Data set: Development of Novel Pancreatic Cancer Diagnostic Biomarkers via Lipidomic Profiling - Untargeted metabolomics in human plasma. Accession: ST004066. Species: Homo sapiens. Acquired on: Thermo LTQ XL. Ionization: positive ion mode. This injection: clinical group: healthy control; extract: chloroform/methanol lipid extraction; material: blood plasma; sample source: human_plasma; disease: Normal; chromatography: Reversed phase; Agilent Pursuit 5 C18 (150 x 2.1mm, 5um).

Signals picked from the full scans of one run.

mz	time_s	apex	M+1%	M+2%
224.184	89	1.2e6	-	-
207.158	90	3.4e6	-	-
359.202	92	2.0e6	-	-
391.228	92	1.6e6	-	-
405.244	99	9.9e5	-	-
373.217	99	7.3e5	-	-
121.122	103	4.1e7	7	-
103.111	103	1.9e7	7	-
61.064	103	1.1e7	-	-
79.075	103	4.0e6	-	-
376.257	105	4.7e7	23	3
393.284	105	2.6e7	22	-
398.239	105	1.0e7	23	-
135.101	116	1.2e6	-	-
286.142	119	2.4e6	-	-
317.171	122	6.2e5	-	-
189.096	124	5.1e5	-	-
316.247	125	6.5e5	-	-
432.236	127	7.9e5	-	-
260.236	136	3.4e6	20	-
358.199	137	5.1e5	-	-
260.192	140	6.3e5	-	-
121.121	147	3.4e7	-	-
157.083	147	8.7e5	-	-
199.168	147	7.9e5	-	-
83.046	155	6.4e5	-	-
274.273	160	5.5e5	-	-
280.161	165	8.1e5	-	-
288.288	171	3.5e6	-	-
313.142	173	1.3e6	-	-
259.189	175	2.2e7	15	-
281.171	175	8.7e6	13	-
276.216	175	1.8e6	-	-
185.116	175	1.7e6	-	-
279.158	177	1.1e7	18	-
301.140	177	6.0e6	-	-
260.236	177	3.8e6	-	-
205.084	177	2.9e6	-	-
149.022	178	2.6e6	-	-
302.143	178	1.0e6	-	-
205.075	181	9.3e5	-	-
393.309	185	2.7e7	25	-
415.291	185	2.1e6	-	-
288.288	187	2.3e6	-	-
290.283	188	4.3e6	23	-
352.305	192	9.6e5	-	-
205.085	193	1.3e6	-	-
287.220	197	2.8e7	17	-
309.202	197	2.0e7	17	-
304.247	197	1.8e7	18	-
199.168	197	3.6e7	13	-
111.116	197	7.6e6	-	-
205.084	201	1.1e6	-	-
104.114	201	9.1e5	-	-
280.161	201	9.0e5	-	-
281.171	202	1.4e6	-	-
149.022	202	1.3e6	-	-
329.257	204	7.7e5	-	-
157.083	205	5.8e5	-	-
260.192	209	6.8e5	-	-
468.306	209	2.9e6	-	-
490.288	209	7.8e5	-	-
542.322	210	1.0e6	-	-
285.241	213	6.6e5	-	-
135.101	215	9.7e5	-	-
157.083	215	4.9e5	-	-
494.322	218	2.6e6	23	-
516.303	218	6.5e5	-	-
380.255	218	4.5e5	-	-
228.231	222	7.4e5	-	-
568.337	224	1.6e6	-	-
544.337	226	1.7e6	-	-
316.319	226	1.5e6	-	-
482.322	226	7.2e5	-	-
520.337	228	1.2e7	28	-
542.319	228	1.2e6	-	-
478.290	230	6.6e5	-	-
303.230	230	6.0e5	-	-
344.257	234	1.2e6	-	-
327.230	234	9.0e5	-	-
214.252	235	1.5e6	-	-
288.267	235	1.2e6	-	-
281.171	235	6.0e5	-	-
518.319	236	1.9e6	-	-
546.353	236	6.6e5	-	-
496.337	240	3.4e7	26	4
115.255	241	3.9e5	-	-
270.277	242	4.9e5	-	-
242.247	245	7.5e5	-	-
522.353	245	1.4e7	28	4
544.335	246	1.3e6	-	-
230.247	246	5.4e6	-	-
231.250	248	8.4e5	-	-
325.308	250	5.9e6	22	-
279.158	250	3.8e6	-	-
480.342	250	3.6e6	-	-
343.319	250	3.3e6	-	-
316.319	250	2.1e6	-	-
318.314	250	1.9e6	-	-
301.140	250	1.3e6	-	-
256.262	251	7.3e6	16	-
365.301	252	1.7e6	-	-
510.353	253	2.1e6	-	-
482.358	255	5.0e6	-	-
282.278	257	8.1e6	18	-
269.225	257	2.7e6	-	-
270.278	258	3.0e6	-	-
228.231	259	1.6e7	15	-
346.272	259	2.5e6	-	-
508.374	259	1.6e6	-	-
205.085	261	7.5e5	-	-
281.171	262	7.0e5	-	-
199.168	262	5.7e5	-	-
283.273	263	2.3e6	-	-
284.293	263	2.0e6	-	-
104.114	263	6.1e5	-	-
546.350	264	2.8e6	28	-
524.368	267	1.5e7	30	4
298.309	270	1.6e7	19	-
279.158	271	3.7e6	-	-
242.247	272	5.0e6	-	-
301.140	272	1.2e6	-	-
270.278	273	1.6e7	18	-
292.260	273	9.9e5	-	-
324.324	274	1.3e6	-	-
306.275	278	1.6e6	-	-
413.264	279	6.6e6	25	-
284.293	279	5.0e6	-	-
391.282	280	2.8e7	26	-
149.022	281	2.7e6	-	-
473.315	282	2.0e6	-	-
310.309	283	7.1e6	22	-
371.314	283	3.8e6	-	-
332.290	283	2.9e6	-	-
424.340	284	3.4e6	-	-
393.296	284	1.2e6	-	-
381.296	284	9.3e5	-	-
312.325	285	3.6e6	-	-
298.309	286	2.8e6	-	-
256.262	287	5.8e7	18	-
205.085	287	8.2e5	-	-
325.308	287	5.7e5	-	-
336.325	289	2.6e6	-	-
244.262	289	5.3e5	-	-
311.304	290	1.6e6	-	-
219.173	292	4.5e5	-	-
104.114	297	4.6e5	-	-
326.340	297	1.1e7	22	-
282.278	300	9.5e5	-	-
298.309	302	1.9e7	20	-
270.278	302	4.9e6	17	-
320.291	302	1.8e6	-	-
301.139	302	1.1e6	-	-
281.171	302	6.4e5	-	-
244.262	302	5.0e5	-	-
352.356	303	1.2e6	-	-
312.325	303	1.1e6	-	-
340.356	304	6.2e5	-	-
419.313	304	9.8e5	-	-
360.322	309	6.8e6	21	-
457.339	309	2.6e6	-	-
338.340	309	3.1e7	24	3
435.358	309	1.8e7	26	-
323.233	309	1.6e6	-	-
675.673	309	1.1e6	-	-
98.984	310	1.1e6	-	-
340.355	314	4.3e6	22	-
362.337	315	8.3e5	-	-
445.366	316	6.4e5	-	-
284.293	317	3.8e7	19	2
407.383	317	1.8e6	-	-
366.321	317	1.0e6	-	-
298.309	320	1.1e6	-	-
205.085	320	6.2e5	-	-
354.371	321	5.4e5	-	-
149.022	324	7.9e5	-	-
340.319	324	6.9e5	-	-
391.282	324	6.8e5	-	-
135.101	324	5.8e5	-	-
280.161	324	4.9e5	-	-
372.291	324	4.6e5	-	-
325.308	324	3.5e5	-	-
104.114	328	3.3e5	-	-
308.293	331	1.8e6	-	-
260.192	331	4.6e5	-	-
425.360	331	3.8e5	-	-
195.035	331	3.6e5	-	-
301.139	332	1.3e6	-	-
281.171	332	8.0e5	-	-
157.083	332	4.4e5	-	-
298.309	333	5.5e5	-	-
429.371	336	3.8e6	29	-
586.435	336	7.8e5	-	-
469.363	336	5.4e5	-	-
400.340	338	9.8e5	-	-
396.418	338	5.8e5	-	-
340.356	338	1.2e6	-	-
531.406	339	5.1e5	-	-
280.161	339	3.8e5	-	-
242.283	340	5.1e6	17	-
